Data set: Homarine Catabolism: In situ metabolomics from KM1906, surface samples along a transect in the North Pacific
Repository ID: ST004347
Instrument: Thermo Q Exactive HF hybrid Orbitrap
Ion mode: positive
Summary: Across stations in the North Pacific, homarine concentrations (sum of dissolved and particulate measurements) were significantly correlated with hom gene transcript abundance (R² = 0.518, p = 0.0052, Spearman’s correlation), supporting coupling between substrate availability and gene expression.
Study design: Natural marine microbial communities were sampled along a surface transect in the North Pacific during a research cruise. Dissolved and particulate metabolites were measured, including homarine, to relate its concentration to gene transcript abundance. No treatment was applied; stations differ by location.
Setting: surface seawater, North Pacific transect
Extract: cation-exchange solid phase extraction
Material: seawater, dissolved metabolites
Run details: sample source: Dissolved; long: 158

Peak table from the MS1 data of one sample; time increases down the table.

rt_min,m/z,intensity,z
3.70,265.178,2.9e4,-
3.70,106.066,2.7e4,-
3.70,366.052,2.7e4,-
3.70,144.081,2.6e4,-
3.70,120.081,2.1e4,-
3.70,186.186,2.1e4,-
3.70,91.051,1.8e4,-
3.70,189.149,1.6e4,-
3.70,126.078,1.5e4,-
3.72,96.056,7.0e4,-
3.72,107.061,4.4e4,-
3.72,177.066,3.6e4,-
3.72,97.051,2.6e4,-
3.72,150.128,1.7e4,-
3.73,141.038,4.6e4,-
3.73,217.061,2.9e4,-
3.73,219.048,2.0e4,-
3.73,126.055,2.0e4,-
3.73,136.062,1.9e4,-
3.73,158.081,1.6e4,-
3.73,167.082,1.6e4,-
3.73,681.485,1.6e4,-
3.75,318.028,4.6e4,-
3.75,190.964,3.8e4,-
3.75,152.071,3.4e4,-
3.75,396.917,3.4e4,-
3.75,188.966,3.1e4,-
3.75,145.097,2.6e4,-
3.75,88.096,2.4e4,-
3.75,411.109,2.1e4,-
3.75,246.134,2.1e4,-
3.75,402.885,1.7e4,-
3.75,172.133,1.6e4,-
3.75,201.026,1.6e4,-
3.75,284.295,1.6e4,-
3.75,394.353,1.5e4,-
3.76,141.114,8.7e4,-
3.76,136.040,4.6e4,-
3.76,354.994,2.5e4,-
3.76,253.128,1.9e4,-
3.76,140.082,1.6e4,-
3.76,72.045,1.6e4,-
3.78,175.050,3.7e4,-
3.78,99.068,3.3e4,-
3.78,70.041,2.2e4,-
3.78,261.144,1.9e4,-
3.78,316.285,1.6e4,-
3.78,171.102,1.5e4,-
3.79,113.046,1.9e4,-
3.79,190.061,1.7e4,-
3.79,198.113,1.5e4,-
3.81,150.055,5.2e4,-
3.81,270.155,2.6e4,-
3.81,425.267,1.8e4,-
3.81,125.096,1.6e4,-
3.82,75.094,2.6e4,-
3.82,160.097,2.2e4,-
3.82,227.594,2.0e4,-
3.82,191.128,1.8e4,-
3.82,117.042,1.8e4,-
3.84,159.999,9.1e4,-
3.84,311.149,2.4e4,-
3.84,304.249,2.3e4,-
3.84,145.986,2.2e4,-
3.84,438.380,2.2e4,-
3.84,182.987,2.1e4,-
3.84,497.970,2.1e4,-
3.84,230.085,1.8e4,-
3.84,181.122,1.7e4,-
3.84,67.030,1.6e4,-
3.86,210.197,9.2e4,-
3.86,313.997,5.5e4,-
3.86,82.053,5.2e4,-
3.86,244.264,4.1e4,-
3.86,124.112,2.5e4,-
3.86,382.131,2.1e4,-
3.86,359.055,1.7e4,-
3.87,367.095,4.8e4,-
3.87,202.032,3.0e4,-
3.87,154.050,2.4e4,-
3.87,340.349,1.7e4,-
3.87,316.189,1.6e4,-
3.87,239.149,1.6e4,-
3.89,150.027,2.1e4,-
3.89,350.327,1.8e4,-
3.89,142.142,1.8e4,-
3.90,193.095,2.3e4,-
3.90,168.158,2.3e4,-
3.90,142.086,2.3e4,-
3.90,126.066,2.0e4,-
3.90,147.081,2.0e4,-
3.90,193.002,1.8e4,-
3.92,118.123,8.9e4,-
3.92,182.118,3.4e4,-
3.92,251.223,2.2e4,-
3.92,172.133,2.1e4,-
3.93,139.058,2.1e4,-
3.93,343.154,1.8e4,-
3.93,126.092,1.7e4,-
3.95,128.071,2.3e4,-
